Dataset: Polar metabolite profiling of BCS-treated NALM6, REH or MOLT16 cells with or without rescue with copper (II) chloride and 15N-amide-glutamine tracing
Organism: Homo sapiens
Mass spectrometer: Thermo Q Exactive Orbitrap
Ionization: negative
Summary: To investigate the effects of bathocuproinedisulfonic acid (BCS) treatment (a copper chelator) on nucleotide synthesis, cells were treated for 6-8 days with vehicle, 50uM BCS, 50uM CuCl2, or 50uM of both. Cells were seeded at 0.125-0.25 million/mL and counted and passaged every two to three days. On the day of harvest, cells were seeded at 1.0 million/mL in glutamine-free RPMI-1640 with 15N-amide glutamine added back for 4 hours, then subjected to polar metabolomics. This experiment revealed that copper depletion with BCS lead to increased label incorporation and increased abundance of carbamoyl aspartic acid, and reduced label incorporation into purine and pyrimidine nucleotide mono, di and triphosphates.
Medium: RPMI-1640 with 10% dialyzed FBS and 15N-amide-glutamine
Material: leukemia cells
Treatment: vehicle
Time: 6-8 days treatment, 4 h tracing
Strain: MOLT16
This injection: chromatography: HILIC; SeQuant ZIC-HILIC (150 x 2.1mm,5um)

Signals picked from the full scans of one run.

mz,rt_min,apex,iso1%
405.048,7.97,5.1e5,-
131.036,7.97,2.7e5,-
364.070,7.97,2.7e5,-
402.049,7.97,2.5e5,-
328.068,7.97,2.2e5,-
164.058,7.97,2.0e5,-
89.008,7.97,1.6e5,-
376.033,7.97,1.6e5,-
578.932,7.97,1.6e5,-
207.031,7.97,1.4e5,-
251.998,7.97,1.4e5,-
487.004,7.97,1.4e5,-
346.060,7.97,1.4e5,-
212.076,7.99,1.2e6,-
151.998,7.99,8.3e5,-
159.031,7.99,7.4e5,-
232.047,7.99,5.3e5,-
292.068,7.99,5.0e5,-
334.059,7.99,4.7e5,-
199.026,7.99,1.9e5,-
203.021,7.99,1.8e5,-
379.081,7.99,1.8e5,-
466.102,7.99,1.8e5,-
333.063,7.99,1.8e5,-
411.048,7.99,1.7e5,-
178.993,7.99,1.6e5,-
131.013,7.99,1.6e5,-
422.075,7.99,1.4e5,-
465.070,8.01,1.4e5,-
346.079,8.02,8.1e5,19
204.052,8.02,5.0e5,-
399.090,8.02,4.1e5,-
432.084,8.02,3.5e5,-
476.072,8.02,3.5e5,-
132.020,8.02,3.2e5,-
318.064,8.02,2.4e5,-
82.030,8.02,2.0e5,-
335.078,8.02,1.9e5,-
406.080,8.02,1.6e5,-
395.064,8.02,1.5e5,-
433.080,8.04,1.2e6,-
377.053,8.04,7.7e5,-
336.075,8.04,6.0e5,18
478.074,8.04,2.2e5,-
397.008,8.04,2.1e5,-
248.091,8.04,1.4e5,-
131.019,8.04,1.7e6,-
327.048,8.04,1.0e6,12
375.038,8.04,8.8e5,-
319.068,8.04,2.1e5,-
351.038,8.04,2.1e5,-
129.977,8.04,1.7e5,-
164.040,8.04,1.5e5,-
189.967,8.04,1.4e5,-
254.699,8.04,1.4e5,-
374.042,8.06,2.3e5,-
380.065,8.07,2.4e6,7
477.070,8.07,1.4e6,-
229.987,8.07,1.4e6,-
189.053,8.07,1.1e6,-
361.058,8.07,1.1e6,-
189.022,8.07,7.6e5,-
427.054,8.07,5.2e5,-
153.068,8.07,4.8e5,-
379.033,8.07,4.1e5,-
222.063,8.07,3.7e5,-
495.081,8.07,3.6e5,-
74.025,8.07,3.4e5,-
333.028,8.07,3.1e5,-
275.980,8.07,2.9e5,-
273.977,8.07,2.9e5,-
255.063,8.07,2.8e5,-
393.050,8.07,2.3e5,-
434.084,8.07,2.3e5,-
303.975,8.07,2.2e5,-
216.033,8.07,2.0e5,-
228.014,8.07,2.0e5,-
394.754,8.07,1.8e5,-
308.991,8.07,1.5e5,-
394.081,8.07,1.5e5,-
494.084,8.07,1.4e5,-
276.041,8.09,6.3e5,-
320.063,8.09,1.0e6,20
379.069,8.09,5.7e5,-
192.041,8.09,4.6e5,-
123.058,8.09,4.6e5,-
370.063,8.09,2.9e5,-
345.028,8.09,2.6e5,-
335.205,8.09,2.5e5,-
261.073,8.09,2.4e5,-
335.071,8.09,2.3e5,-
292.057,8.09,2.2e5,-
187.043,8.09,1.9e5,-
212.057,8.09,1.8e5,-
243.063,8.09,1.7e5,-
332.044,8.09,1.6e5,-
152.061,8.09,1.5e5,-
403.556,8.11,3.0e5,-
376.051,8.12,1.0e6,-
402.992,8.12,6.0e5,-
80.965,8.12,5.4e5,-
266.999,8.12,3.8e5,-
110.026,8.12,3.7e5,-
165.021,8.12,3.1e5,-
254.699,8.12,1.7e5,-
589.076,8.12,1.5e5,-
373.070,8.14,2.8e6,13
372.073,8.14,7.3e5,-
393.079,8.14,5.1e5,-
141.021,8.14,3.7e5,-
356.056,8.14,3.0e5,-
121.042,8.14,2.5e5,-
808.120,8.14,2.3e5,-
401.067,8.14,2.2e5,-
414.077,8.14,2.0e5,-
312.001,8.14,1.6e5,-
291.054,8.17,2.2e6,-
369.014,8.17,2.0e6,-
367.069,8.17,1.2e6,14
353.090,8.17,1.1e6,13
162.970,8.17,5.3e5,-
246.062,8.17,4.7e5,-
157.063,8.17,4.3e5,-
247.064,8.17,3.5e5,-
377.035,8.17,3.0e5,-
231.033,8.17,2.9e5,-
366.073,8.17,2.6e5,-
127.022,8.17,2.5e5,-
392.096,8.17,2.1e5,-
145.032,8.17,2.1e5,-
83.763,8.17,1.9e5,-
102.976,8.17,1.9e5,-
275.022,8.17,1.8e5,-
83.025,8.17,1.7e5,-
353.037,8.17,1.7e5,-
245.972,8.17,1.5e5,-
204.016,8.17,1.3e5,-
365.084,8.19,2.5e6,14
195.052,8.19,2.1e6,-
71.014,8.19,7.8e5,-
446.991,8.19,6.4e5,19
229.959,8.19,5.7e5,-
290.057,8.19,4.9e5,-
219.052,8.19,4.4e5,-
375.086,8.19,4.0e5,-
167.022,8.19,3.6e5,-
103.001,8.19,2.9e5,-
387.067,8.19,2.7e5,-
352.094,8.19,2.5e5,-
156.031,8.19,2.1e5,-
411.090,8.19,1.7e5,-
115.078,8.19,1.6e5,-
389.073,8.19,1.4e5,-
163.019,8.21,1.0e6,-
345.075,8.21,6.1e5,-
109.042,8.21,5.6e5,-
153.032,8.21,4.3e5,-
353.009,8.21,3.6e5,-
85.010,8.21,2.0e5,-
185.008,8.21,1.8e5,-
355.105,8.21,1.7e5,-
344.079,8.21,1.7e5,-
314.052,8.21,1.6e5,-
395.045,8.21,1.4e5,-
349.015,8.23,4.3e5,33
117.021,8.24,1.3e6,-
176.058,8.24,3.1e5,-
305.025,8.24,2.4e5,-
73.030,8.24,2.3e5,-
352.058,8.24,2.3e5,-
370.017,8.24,2.1e5,-
233.155,8.24,2.0e5,-
309.083,8.24,1.8e5,-
455.117,8.24,1.8e5,-
351.003,8.24,1.5e5,-
154.965,8.24,1.4e5,-
458.116,8.24,1.4e5,-
364.058,8.24,1.3e5,-
315.034,8.26,2.2e5,-
133.016,8.26,2.7e6,-
349.039,8.26,2.1e6,-
339.074,8.26,1.9e6,13
262.062,8.26,5.9e5,-
317.995,8.26,5.0e5,-
325.095,8.26,4.6e5,-
371.029,8.26,4.3e5,11
338.078,8.26,4.2e5,-
258.024,8.26,4.2e5,-
293.069,8.26,3.8e5,-
95.980,8.26,3.6e5,-
365.013,8.26,3.5e5,27
515.035,8.26,2.7e5,-
91.022,8.26,2.5e5,-
262.018,8.26,1.8e5,-
245.044,8.28,1.0e6,-
330.076,8.28,1.4e5,-
341.019,8.29,2.6e6,12
234.063,8.29,7.4e5,-
343.034,8.29,4.6e5,-
174.014,8.29,4.6e5,-
